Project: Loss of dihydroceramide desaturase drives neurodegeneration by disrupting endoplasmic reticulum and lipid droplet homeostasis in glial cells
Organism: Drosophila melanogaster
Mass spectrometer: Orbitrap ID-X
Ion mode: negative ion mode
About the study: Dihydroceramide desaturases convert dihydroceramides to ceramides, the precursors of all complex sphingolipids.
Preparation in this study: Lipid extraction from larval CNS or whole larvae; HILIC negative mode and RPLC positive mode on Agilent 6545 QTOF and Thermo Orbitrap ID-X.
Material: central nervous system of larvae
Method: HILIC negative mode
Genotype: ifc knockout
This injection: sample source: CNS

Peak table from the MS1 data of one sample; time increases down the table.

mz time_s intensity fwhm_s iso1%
252.915 83 3.8e3 13 -
98.955 83 3.5e3 11 -
98.964 83 3.4e3 9 -
273.883 83 2.0e3 13 -
99.926 85 1.8e4 20 -
255.229 85 1.6e4 16 -
178.051 85 1.1e4 50 -
272.883 85 1.1e4 15 -
195.906 85 9.6e3 13 -
118.041 85 6.1e3 9 -
163.031 85 5.5e3 15 -
172.958 85 4.5e3 20 -
181.014 85 3.7e3 9 -
142.051 85 3.4e3 16 -
714.503 85 2.5e3 11 -
87.045 85 2.1e3 13 -
103.015 85 2.1e3 13 -
130.087 87 1.0e4 34 -
134.047 87 7.7e3 16 -
114.934 87 6.0e3 11 -
108.995 87 5.5e3 16 -
143.108 87 4.5e3 20 -
105.046 87 4.3e3 7 -
85.004 87 3.2e3 13 -
81.046 87 2.7e3 7 -
744.549 87 2.0e3 15 -
283.259 89 1.5e4 7 -
109.039 89 9.5e3 15 -
132.929 89 7.7e3 9 -
116.072 89 6.1e3 14 -
102.019 89 3.1e3 13 -
136.891 89 2.1e3 9 -
104.024 90 1.6e4 7 -
118.041 90 7.9e3 30 -
134.895 90 6.0e3 11 -
77.013 90 5.0e3 7 -
171.139 90 4.9e3 7 -
110.025 90 4.3e3 7 -
101.061 90 3.9e3 11 -
87.045 90 3.8e3 9 -
